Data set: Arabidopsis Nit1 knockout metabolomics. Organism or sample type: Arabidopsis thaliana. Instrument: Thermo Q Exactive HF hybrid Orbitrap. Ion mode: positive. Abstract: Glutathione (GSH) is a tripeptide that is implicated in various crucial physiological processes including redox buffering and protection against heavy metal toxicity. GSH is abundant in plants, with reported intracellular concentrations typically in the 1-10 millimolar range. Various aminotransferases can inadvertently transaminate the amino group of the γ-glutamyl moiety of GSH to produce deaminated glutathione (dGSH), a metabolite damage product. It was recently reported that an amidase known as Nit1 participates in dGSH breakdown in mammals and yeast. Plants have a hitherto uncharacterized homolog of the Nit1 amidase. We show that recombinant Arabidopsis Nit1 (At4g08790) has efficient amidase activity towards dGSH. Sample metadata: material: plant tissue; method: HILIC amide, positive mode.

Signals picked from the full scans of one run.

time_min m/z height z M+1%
6.99 72.7102 1.6e6 - -
6.99 878.5771 1.2e6 1 39
7.02 146.0635 2.5e6 - -
7.02 245.0980 1.6e6 - -
7.02 133.0682 1.2e6 - -
7.03 100.0758 6.0e6 - -
7.03 282.1780 5.1e6 1 9
7.03 291.2345 3.2e6 - -
7.03 273.1214 2.0e6 - -
7.03 474.1610 1.5e6 1 29
7.04 74.0965 4.4e6 - -
7.04 126.1367 2.8e6 - -
7.04 217.1186 1.5e6 1 8
7.04 229.0662 1.5e6 - -
7.04 218.1688 1.2e6 - -
7.04 128.1402 1.2e6 - -
7.04 360.1657 1.1e6 1 17
7.04 202.1262 7.1e6 - -
7.04 261.1561 2.9e6 1 13
7.04 321.0951 1.9e6 - -
7.04 104.0707 1.2e6 - -
7.04 222.1968 1.1e6 - -
7.05 146.0636 3.7e6 - -
7.05 441.1794 2.6e6 1 17
7.05 291.9754 1.7e6 - -
7.06 133.1053 8.7e6 1 3
7.06 479.1353 1.4e6 1 17
7.07 353.1712 1.9e6 1 19
7.07 118.0654 1.5e6 - -
7.07 130.0864 2.8e6 1 6
7.08 353.0636 1.2e6 1 16
7.10 332.1343 6.5e6 1 17
7.10 74.0965 4.1e6 1 6
7.10 290.0640 3.3e6 1 10
7.10 277.1583 2.5e6 1 14
7.10 430.0306 1.6e6 1 17
7.10 315.1144 1.3e6 1 14
7.11 392.0746 8.2e6 1 17
7.11 207.0654 3.6e6 1 11
7.11 188.1106 2.7e6 - -
7.11 194.1178 1.3e6 1 15
7.12 321.0949 8.0e6 1 12
7.14 63.0636 2.0e6 1 9
7.14 392.1507 1.2e6 1 15
7.14 267.1108 1.3e6 1 13
7.16 307.0793 1.9e6 1 10
7.17 88.0758 6.9e6 - -
7.17 129.1215 6.3e6 1 6
7.17 342.1412 4.6e6 1 15
7.17 74.0965 4.3e6 - -
7.17 208.1811 4.1e6 1 13
7.17 326.1447 3.0e6 1 13
7.17 335.0741 2.5e6 1 12
7.17 380.0971 2.4e6 1 17
7.17 180.0881 1.7e6 1 10
7.17 347.0744 1.2e6 1 14
7.17 396.1770 2.0e6 1 19
7.17 374.1449 1.7e6 1 15
7.17 332.2482 1.6e6 1 15
7.17 118.0652 1.4e6 - -
7.18 263.0531 8.2e6 1 9
7.18 252.2072 4.5e6 1 14
7.18 146.0602 2.8e6 - -
7.18 166.6277 1.5e6 2 16
7.20 118.0863 7.9e6 - -
7.20 146.0602 7.1e6 1 11
7.20 325.1396 5.0e6 - -
7.20 323.0564 5.3e6 1 10
7.20 793.3295 2.7e6 1 42
7.21 576.2293 4.8e6 1 27
7.21 597.1585 1.7e6 1 26
7.22 386.1306 9.0e6 1 18
7.22 224.0775 7.5e6 1 8
7.22 100.0758 6.5e6 - -
7.22 504.0434 2.2e6 1 20
7.22 146.0812 2.1e6 - -
7.22 541.9994 2.1e6 1 19
7.22 483.1140 1.9e6 1 19
7.22 466.0874 1.5e6 1 18
7.22 117.1024 1.3e6 - -
7.23 256.2022 1.9e6 1 15
7.24 215.1868 1.4e6 - -
7.24 303.1931 1.1e6 1 16
7.24 176.0919 1.6e6 1 11
7.25 88.0758 6.8e6 - -
7.25 217.1185 4.6e6 1 11
7.25 74.0965 4.3e6 - -
7.25 255.0744 1.1e6 1 11
7.26 282.1200 5.6e6 1 12
7.26 215.0505 1.7e6 - -
7.27 260.0534 8.0e6 - -
7.27 279.1109 1.6e6 1 11
7.27 578.2450 1.6e6 1 23
7.27 393.0798 1.5e6 1 15
7.28 174.0352 1.0e7 1 5
7.28 300.0484 1.3e6 - -
7.29 133.0320 3.5e6 - -
7.30 271.1511 9.5e6 1 11
7.30 118.0686 8.2e6 1 8
7.30 439.2191 4.7e6 1 25
7.30 305.1210 3.5e6 1 14
7.30 158.0612 3.2e6 1 8
7.31 255.0978 9.3e6 1 15
7.31 123.0554 2.9e6 - -
7.32 304.0796 7.3e6 1 12
7.32 241.0587 2.5e6 1 6
7.32 385.2193 2.1e6 - -
7.32 272.1293 1.8e6 - -
7.32 86.0597 1.6e6 - -
7.32 484.1854 1.5e6 - -
7.33 225.0759 5.8e6 1 10
7.33 100.0758 5.1e6 - -
7.33 522.2008 2.9e6 1 26
7.33 221.0922 1.3e6 - -
7.34 432.1867 3.5e6 1 24
7.34 207.0654 3.1e6 - -
7.34 427.1204 2.5e6 1 25
7.34 106.2690 2.1e6 - -
7.34 811.2065 1.8e6 1 50
7.34 358.1534 1.4e6 - -
7.34 106.2713 1.3e6 - -
7.34 348.1955 4.4e6 1 15
7.34 118.0864 3.4e6 - -
7.35 309.0408 4.1e6 1 11
7.36 244.2134 5.1e6 1 13
7.36 263.0530 4.6e6 1 10
7.36 247.0791 1.2e6 - -
7.37 100.0758 5.7e6 - -
7.37 74.0965 3.9e6 - -
7.38 375.0925 7.1e6 1 17
7.38 88.0758 6.1e6 - -
7.38 397.0745 3.9e6 1 18
7.38 380.0775 3.8e6 1 25
7.38 227.0430 3.2e6 - -
7.38 492.1481 3.2e6 - -
7.38 197.0324 2.1e6 - -
7.38 332.1342 1.7e6 - -
7.38 284.0898 1.7e6 1 15
7.38 111.0554 1.3e6 - -
7.38 181.0585 1.3e6 - -
7.39 248.0322 2.0e6 - -
7.39 160.0969 1.9e6 - -
7.39 147.1129 1.7e6 - -
7.40 123.0668 6.4e6 1 2
7.40 118.0863 5.9e6 - -
7.40 379.0827 3.1e6 - -
7.40 405.1162 2.3e6 1 20
7.40 465.1195 1.7e6 1 15
7.40 363.0691 1.2e6 - -
7.41 212.1760 5.9e6 1 12
7.41 237.0847 3.7e6 1 10
7.41 215.1023 2.2e6 1 6
7.41 319.0792 1.4e6 - -
7.41 214.0480 1.4e6 - -
7.43 305.1210 3.7e6 1 9
7.43 246.0199 1.7e6 - -
7.43 85.0285 2.7e6 - -
7.43 163.0602 1.5e6 - -
7.44 198.0974 6.0e6 1 7
7.44 383.1164 1.3e6 1 17
7.45 553.1799 2.5e6 1 29
7.45 127.0391 2.3e6 1 10
7.45 263.1427 1.2e6 - -
7.45 201.1712 7.2e6 1 8
7.45 124.0871 5.1e6 1 7
7.45 145.0497 4.2e6 1 7
7.45 116.0707 3.8e6 1 4
7.45 291.1665 3.4e6 1 11
7.45 244.0794 3.0e6 - -
7.45 242.0426 2.9e6 1 8
7.45 130.0500 2.2e6 - -
7.45 356.1566 1.7e6 1 20
7.45 283.1324 1.6e6 - -
7.45 200.0322 1.5e6 - -
7.45 319.1402 1.4e6 1 11
7.45 218.0463 1.4e6 - -
7.45 219.0394 1.4e6 - -
7.45 184.0582 1.2e6 - -
7.46 236.0565 9.8e6 1 6
7.46 72.0445 6.1e6 - -
7.46 234.0199 4.9e6 - -
7.46 274.0124 3.9e6 - -
7.46 134.0813 3.5e6 1 4
7.46 240.1344 2.1e6 1 11
7.46 289.9865 1.9e6 - -
7.46 249.0373 1.4e6 - -
7.46 259.1326 1.1e6 - -
7.47 74.0965 4.0e6 - -
7.49 349.0899 4.3e6 1 11
7.49 339.0480 3.6e6 1 18
7.49 323.0739 2.0e6 1 17
7.49 333.1158 1.9e6 - -
7.49 334.1798 1.7e6 1 16
7.49 277.1220 6.1e6 1 10
7.49 147.0896 4.6e6 - -
7.49 86.0601 1.9e6 - -
7.49 527.9836 1.9e6 - -
7.49 394.2010 1.9e6 - -
7.49 128.0819 1.7e6 - -
7.50 199.1807 2.7e6 1 15
7.50 553.1801 2.4e6 - -
7.50 314.1449 2.2e6 1 12
7.51 240.1267 7.6e6 1 7
7.51 490.0277 5.4e6 1 16
7.51 286.1498 3.3e6 1 12
7.51 246.1339 2.7e6 - -
7.51 196.0641 2.3e6 - -
7.51 204.0868 2.1e6 1 4
7.51 404.1555 2.0e6 1 13
7.51 310.1288 1.9e6 - -
7.51 149.0632 1.7e6 - -
7.51 284.0623 1.6e6 - -
7.51 394.0968 1.5e6 1 12
7.51 237.0871 1.4e6 - -
7.51 219.1341 1.4e6 - -
7.51 142.0687 4.0e6 - -
7.51 410.0708 2.8e6 1 10
7.51 497.1299 1.7e6 1 19
7.51 474.0537 1.6e6 1 21
7.51 515.2244 1.4e6 1 21
7.51 339.0934 1.4e6 - -
7.52 158.0813 2.3e6 - -
7.52 96.0809 1.7e6 - -
7.52 192.0513 1.5e6 - -
7.52 97.0888 1.3e6 - -
7.53 280.1758 5.0e6 1 12
7.53 378.1397 3.9e6 1 16
7.53 315.1342 1.7e6 - -
7.53 176.0919 1.2e6 - -
7.53 199.0603 1.1e6 - -
7.53 217.1185 1.5e6 - -
7.54 391.1271 8.3e6 - -
7.54 299.0557 7.6e6 1 10
7.54 233.0248 6.0e6 - -
7.54 242.1582 4.3e6 1 7
7.54 220.0641 2.6e6 1 11
7.54 160.1082 1.9e6 - -
7.54 102.0551 1.3e6 - -
7.54 120.0657 1.3e6 - -
7.54 146.0818 1.2e6 - -
7.54 133.1104 1.2e6 - -
7.54 89.1074 1.1e6 - -
7.55 98.0602 8.6e6 1 5
7.55 219.0269 8.1e6 1 7
7.55 217.0508 7.3e6 1 9
7.55 375.1531 6.5e6 1 19
7.55 307.0794 5.5e6 - -
7.55 383.0953 5.0e6 1 15
7.55 335.0743 2.9e6 - -
7.55 349.0901 2.5e6 - -
7.55 249.0374 2.3e6 - -
7.55 185.1651 2.2e6 - -
7.55 537.2060 1.8e6 - -
7.55 321.0376 1.7e6 - -
7.55 203.2233 1.5e6 - -
7.55 184.0582 1.5e6 - -
7.55 215.1504 1.4e6 - -
7.55 527.1799 1.2e6 1 34
7.55 512.0098 1.1e6 - -
7.55 165.0549 1.1e6 - -
7.56 233.0635 7.4e6 1 8
7.56 154.0952 7.2e6 - -
7.56 236.1318 3.8e6 1 13
7.56 333.1162 3.3e6 1 13
7.56 496.0360 1.7e6 - -
7.56 244.0796 1.2e6 - -
7.57 64.0160 8.4e6 1 1
7.57 86.0601 1.6e6 - -
7.57 294.9393 1.4e6 - -
7.57 298.0255 1.2e6 - -
7.58 160.0347 7.1e6 1 5
7.58 362.0706 5.2e6 1 14
7.58 550.0078 4.9e6 1 15
7.58 200.9749 2.9e6 - -
7.58 324.0104 2.7e6 - -
7.58 617.9950 1.7e6 1 16
7.58 242.9856 1.6e6 - -
7.58 268.9624 1.6e6 - -
7.58 391.9979 1.5e6 - -
7.58 174.0140 1.4e6 - -
7.58 348.0550 1.3e6 - -
7.59 87.0442 3.9e6 - -
7.59 184.0405 2.1e6 - -
7.59 225.0348 1.5e6 - -
7.59 187.1135 6.2e6 - -
7.59 86.0601 4.5e6 - -
7.59 177.1562 3.8e6 - -
7.60 138.0527 4.1e6 - -
7.60 195.0243 1.7e6 - -
7.60 200.0178 1.5e6 - -
7.61 87.0442 9.0e6 - -
7.61 178.9929 8.6e6 1 6
7.61 221.0035 6.3e6 1 7
7.61 468.0044 5.6e6 1 13
7.61 319.1003 5.1e6 1 13
7.61 114.0374 3.8e6 - -
7.61 274.0900 3.0e6 1 15
7.61 446.0225 2.9e6 1 15
7.61 258.1139 2.6e6 1 9
7.61 366.0657 2.3e6 - -
7.61 218.0283 2.0e6 - -
7.61 116.0654 1.7e6 - -
7.61 136.0792 1.4e6 - -
7.61 190.9929 1.2e6 - -
7.61 164.0199 1.1e6 - -
7.61 162.0584 1.0e7 - -
7.61 168.0455 2.9e6 - -
7.61 192.0302 2.8e6 - -
7.61 154.1679 2.8e6 - -
7.61 217.0507 2.3e6 - -
7.62 213.0372 6.4e6 1 8
7.62 236.0718 4.3e6 1 10
7.62 148.0428 1.2e6 - -
7.63 132.0479 9.4e6 - -
7.63 276.0032 4.4e6 - -
7.63 353.1712 3.4e6 - -
7.63 257.0634 2.8e6 - -
7.63 286.1401 2.6e6 - -
7.63 457.0774 2.5e6 - -
7.63 130.0323 2.4e6 - -
7.63 329.1379 2.2e6 1 22
7.63 128.0529 1.8e6 - -
7.63 317.1201 1.5e6 - -
7.63 201.0371 1.3e6 - -
7.63 182.0816 1.2e6 - -
7.64 130.0864 3.0e6 - -
7.64 87.0264 1.5e6 - -
7.64 69.0337 1.4e6 - -
7.64 199.0215 1.3e6 - -
7.64 423.1106 2.3e6 - -
7.65 86.0601 9.9e6 - -
7.65 170.0483 4.2e6 - -
7.66 215.1393 9.7e6 1 14
7.66 445.0925 8.2e6 1 17
7.66 158.0925 7.5e6 1 7
7.66 243.0478 7.1e6 1 10
7.66 210.0375 6.3e6 - -
7.66 347.1317 6.2e6 1 14
7.66 344.0837 4.9e6 - -
7.66 360.0944 4.0e6 - -
7.66 240.0505 4.0e6 - -
7.66 182.0305 3.8e6 - -
7.66 456.0855 3.3e6 - -
7.66 440.0508 3.0e6 - -
7.66 693.0720 2.9e6 - -
7.66 118.0322 2.9e6 - -
7.66 240.0845 2.7e6 - -
7.66 342.1762 2.3e6 - -
7.66 211.0692 2.3e6 - -
7.66 497.9940 1.9e6 - -
7.66 319.1293 1.8e6 - -
7.66 188.0554 1.6e6 - -
7.66 244.0796 1.6e6 - -
7.66 441.0679 1.5e6 - -
7.66 553.1194 1.5e6 - -
7.66 409.1696 1.4e6 - -
7.66 238.0923 1.2e6 - -
7.66 424.0401 1.2e6 - -
7.66 454.0992 1.1e6 1 27
7.66 297.1060 1.1e6 - -
7.66 414.1045 8.4e6 1 12
7.66 250.0148 7.9e6 - -
7.66 316.1606 7.3e6 - -
7.66 275.0674 3.9e6 - -
7.66 218.1025 3.1e6 - -
7.66 368.0779 2.1e6 - -
7.66 225.0758 2.1e6 - -
7.66 346.0961 1.9e6 - -
7.66 347.0954 1.8e6 - -
7.66 218.0461 1.4e6 - -
7.66 205.0685 1.3e6 - -
7.67 229.0321 2.7e6 - -
7.67 101.0599 2.3e6 - -
7.67 299.1342 2.0e6 1 10
7.67 85.0285 1.5e6 - -
7.67 180.0868 5.4e6 1 5
7.67 383.1164 3.0e6 - -
7.67 257.1168 2.2e6 - -
7.67 145.0497 1.5e6 - -
7.68 100.0758 7.1e6 - -
7.68 263.0741 4.0e6 - -
7.68 175.1405 3.6e6 - -
7.68 444.1150 2.9e6 - -
7.68 80.2772 2.1e6 - -
7.68 177.0872 1.8e6 - -
7.68 189.1235 1.5e6 - -
7.68 219.0267 1.4e6 - -
7.68 80.2787 1.3e6 - -
7.69 512.2068 3.6e6 1 29
7.69 154.1557 3.0e6 - -
7.69 66.1157 2.4e6 - -
7.69 488.1413 2.4e6 - -
7.69 177.1235 2.0e6 - -
7.69 68.1298 1.8e6 - -
7.69 137.0810 1.5e6 - -
7.69 209.0189 1.4e6 - -
7.69 136.0971 1.3e6 - -
7.69 225.0848 1.3e6 - -
7.69 287.1353 1.1e6 - -
7.69 74.0965 4.5e6 - -
